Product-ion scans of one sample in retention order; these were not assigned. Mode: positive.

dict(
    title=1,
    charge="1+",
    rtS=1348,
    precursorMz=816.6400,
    peaks=[(183.993, 1000), (185.032, 159), (816.647, 157), (772.517, 80), (773.561, 47)]
)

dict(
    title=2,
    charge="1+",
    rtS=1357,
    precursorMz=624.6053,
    peaks=[(297.252, 1000), (283.302, 813), (566.638, 700), (548.644, 604), (606.704, 183), (269.281, 134), (588.667, 128), (311.379, 120), (330.310, 118), (538.011, 103), (407.252, 89), (608.261, 74), (240.273, 69), (607.632, 60), (567.435, 55), (467.422, 54), (605.509, 52), (268.333, 48), (301.335, 48), (290.296, 47), (349.424, 45), (435.471, 44)]
)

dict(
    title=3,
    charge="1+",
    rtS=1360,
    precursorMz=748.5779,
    peaks=[(607.592, 1000), (606.598, 131), (184.036, 114), (605.566, 95)]
)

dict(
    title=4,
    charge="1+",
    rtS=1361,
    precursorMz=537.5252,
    peaks=[(281.245, 1000), (263.270, 413), (297.291, 403), (225.181, 333), (155.093, 273), (127.095, 165), (141.182, 165), (169.078, 163), (239.262, 161), (519.776, 94), (183.116, 91), (123.076, 90), (179.175, 61), (257.273, 53), (280.242, 52), (137.159, 47), (282.287, 46), (504.214, 37), (165.157, 32)]
)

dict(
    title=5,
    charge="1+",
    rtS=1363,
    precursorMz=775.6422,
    peaks=[(184.074, 1000), (185.078, 162), (651.588, 105), (634.580, 50), (146.983, 46), (186.078, 43), (677.547, 40)]
)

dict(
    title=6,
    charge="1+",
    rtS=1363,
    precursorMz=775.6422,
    peaks=[(634.610, 1000), (184.020, 502), (651.734, 462), (650.686, 307), (677.581, 289), (717.530, 270), (633.600, 218), (733.517, 212), (632.591, 206), (716.443, 125), (775.635, 108), (386.346, 71), (732.655, 59), (731.776, 59), (185.115, 58), (613.681, 44), (414.355, 42), (511.331, 38), (606.672, 31)]
)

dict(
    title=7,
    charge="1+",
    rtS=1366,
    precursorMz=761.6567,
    peaks=[(184.039, 1000), (620.628, 365), (606.604, 46), (743.712, 41), (619.790, 37), (185.009, 33), (523.311, 32)]
)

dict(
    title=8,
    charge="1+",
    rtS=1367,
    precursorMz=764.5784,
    peaks=[(262.254, 1000), (721.516, 218), (184.074, 194), (164.009, 190), (120.966, 123), (250.254, 117), (280.265, 107), (623.539, 77), (601.558, 65), (264.269, 64), (279.269, 52), (185.078, 48), (481.271, 48), (586.594, 39), (602.590, 35), (145.998, 34)]
)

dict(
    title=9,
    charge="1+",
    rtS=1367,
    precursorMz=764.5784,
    peaks=[(721.540, 1000), (584.583, 687), (262.266, 486), (602.627, 251), (586.644, 121), (639.658, 105), (184.062, 67), (386.252, 58), (623.611, 56), (641.709, 42), (640.623, 39), (601.661, 33), (572.588, 32)]
)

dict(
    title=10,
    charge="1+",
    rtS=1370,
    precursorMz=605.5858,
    peaks=[(570.662, 1000), (588.597, 881), (299.319, 780), (346.402, 706), (341.359, 130), (587.508, 60), (569.702, 59)]
)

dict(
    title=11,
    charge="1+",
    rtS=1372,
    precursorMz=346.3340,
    peaks=[(135.097, 1000), (121.080, 878), (149.170, 501), (172.182, 409), (99.130, 236), (328.396, 224), (107.086, 221), (139.178, 203), (136.103, 198), (82.094, 193), (109.143, 190), (110.145, 187), (144.179, 168), (115.153, 162), (112.110, 140), (84.096, 138), (125.118, 137), (122.083, 132), (153.188, 130), (101.103, 129), (183.237, 116), (140.106, 115)]
)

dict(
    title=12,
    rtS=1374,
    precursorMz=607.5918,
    peaks=[(495.267, 1000), (551.329, 546), (439.206, 196), (517.694, 43), (599.660, 42), (277.095, 39), (91.120, 38), (194.080, 36), (382.173, 36), (420.990, 36), (102.011, 35), (442.721, 34), (227.245, 33), (102.056, 32), (272.302, 32), (102.082, 32), (231.999, 32), (173.111, 31), (305.802, 31)]
)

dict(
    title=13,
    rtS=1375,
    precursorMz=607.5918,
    peaks=[(551.285, 1000), (572.615, 970), (590.577, 825), (300.278, 344), (301.260, 264), (348.405, 212), (346.342, 205), (299.303, 175), (589.562, 172), (571.732, 108), (495.226, 101), (267.296, 46), (343.371, 34)]
)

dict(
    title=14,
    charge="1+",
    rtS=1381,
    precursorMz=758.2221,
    peaks=[(299.063, 1000), (359.029, 761), (149.045, 459), (415.038, 443), (355.071, 357), (281.052, 338), (225.044, 314), (167.056, 291), (239.096, 282), (221.085, 269), (341.019, 213), (344.977, 198), (285.010, 142), (184.074, 135), (91.058, 132), (429.090, 127), (475.005, 59), (223.065, 41), (503.110, 32)]
)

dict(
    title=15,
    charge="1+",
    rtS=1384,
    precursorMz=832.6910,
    peaks=[(418.284, 1000), (691.659, 700), (415.314, 612), (832.697, 607), (774.572, 500), (647.615, 321), (773.615, 315), (523.382, 219), (492.489, 216), (772.613, 213), (814.751, 156), (815.718, 133), (495.250, 117), (731.687, 111), (771.362, 97), (788.680, 97), (493.368, 79), (796.855, 75), (789.580, 75), (814.146, 63), (184.089, 55), (447.240, 54)]
)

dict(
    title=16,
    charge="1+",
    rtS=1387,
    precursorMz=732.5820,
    peaks=[(365.279, 1000), (364.277, 771), (366.270, 558), (368.352, 427), (714.579, 426), (369.372, 290), (367.324, 228), (393.301, 104), (394.314, 90), (392.321, 55), (267.302, 44), (591.635, 39), (266.223, 35), (339.288, 33), (184.080, 32)]
)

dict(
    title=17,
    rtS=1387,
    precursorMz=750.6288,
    peaks=[(184.046, 1000), (185.042, 227), (186.017, 83)]
)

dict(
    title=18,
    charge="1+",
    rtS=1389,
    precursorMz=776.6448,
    peaks=[(184.073, 1000), (185.053, 185), (186.065, 43)]
)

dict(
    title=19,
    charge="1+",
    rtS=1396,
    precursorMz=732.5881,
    peaks=[(591.638, 1000), (393.401, 189), (392.360, 116), (394.394, 104), (714.691, 70), (340.384, 56), (339.368, 34)]
)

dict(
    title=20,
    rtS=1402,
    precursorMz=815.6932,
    peaks=[(184.018, 1000), (185.060, 227), (797.766, 217), (755.454, 91), (796.618, 78), (186.152, 61), (756.749, 33)]
)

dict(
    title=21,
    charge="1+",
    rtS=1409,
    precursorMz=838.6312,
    peaks=[(146.982, 1000), (655.563, 622), (633.584, 436), (654.609, 277), (779.557, 230), (778.601, 143), (838.632, 105), (653.606, 81), (467.255, 40)]
)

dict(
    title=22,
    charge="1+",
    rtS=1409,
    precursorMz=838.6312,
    peaks=[(779.884, 1000), (778.871, 320), (655.658, 138), (777.832, 53)]
)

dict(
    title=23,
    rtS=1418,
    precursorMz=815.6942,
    peaks=[(184.020, 1000), (185.019, 214), (797.662, 208), (796.705, 165), (185.990, 68)]
)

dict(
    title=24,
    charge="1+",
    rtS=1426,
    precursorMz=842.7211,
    peaks=[(766.649, 1000), (784.677, 384), (184.043, 204), (604.604, 168), (783.795, 136), (622.521, 100), (799.558, 49), (782.695, 42)]
)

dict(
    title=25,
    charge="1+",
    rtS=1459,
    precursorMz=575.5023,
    peaks=[(265.335, 1000), (493.380, 787), (320.389, 722), (557.562, 607), (323.306, 598), (515.518, 528), (556.712, 481), (189.205, 419), (339.395, 397), (149.131, 378), (558.752, 341), (220.266, 302), (519.654, 292), (538.226, 292), (518.580, 290), (546.746, 267), (501.499, 255), (145.066, 250), (517.460, 250), (219.235, 238), (167.202, 220), (319.297, 205)]
)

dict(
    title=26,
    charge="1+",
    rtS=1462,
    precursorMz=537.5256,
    peaks=[(281.167, 1000), (297.302, 532), (263.253, 425), (225.193, 398), (155.107, 302), (141.057, 272), (127.060, 247), (239.207, 226), (169.171, 196), (113.042, 153), (99.121, 148), (123.148, 115), (257.283, 90), (137.163, 81), (151.159, 63), (125.122, 43), (179.097, 38), (282.077, 38)]
)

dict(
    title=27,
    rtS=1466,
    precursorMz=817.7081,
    peaks=[(184.073, 1000), (798.745, 214), (185.060, 180), (799.752, 120), (186.035, 33)]
)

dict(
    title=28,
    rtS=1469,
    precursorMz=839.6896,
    peaks=[(779.615, 1000), (655.622, 945), (780.618, 459), (656.625, 373), (654.619, 144), (146.982, 138), (839.691, 112), (778.612, 71)]
)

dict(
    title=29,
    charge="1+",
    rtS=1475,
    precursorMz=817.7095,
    peaks=[(184.074, 1000), (185.077, 162), (186.078, 33)]
)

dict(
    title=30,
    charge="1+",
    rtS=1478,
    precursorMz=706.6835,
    peaks=[(706.689, 1000), (580.383, 459), (648.650, 336), (184.061, 220), (688.917, 204), (630.544, 194), (688.023, 140), (603.708, 115), (356.410, 113), (454.443, 100), (357.382, 100), (675.604, 95), (579.511, 91), (683.431, 66), (631.273, 63), (689.790, 62), (565.942, 58), (676.450, 53), (354.784, 48), (453.196, 47), (238.229, 30), (468.297, 27)]
)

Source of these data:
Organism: Homo sapiens
Instrument: LTQ Orbitrap Velos
Preparation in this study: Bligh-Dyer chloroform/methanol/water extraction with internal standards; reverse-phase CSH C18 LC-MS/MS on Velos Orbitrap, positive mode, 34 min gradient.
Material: cells
Time: 48 h
Strain: HEK293T
Treatment: viral protein ORF3a plasmid
Data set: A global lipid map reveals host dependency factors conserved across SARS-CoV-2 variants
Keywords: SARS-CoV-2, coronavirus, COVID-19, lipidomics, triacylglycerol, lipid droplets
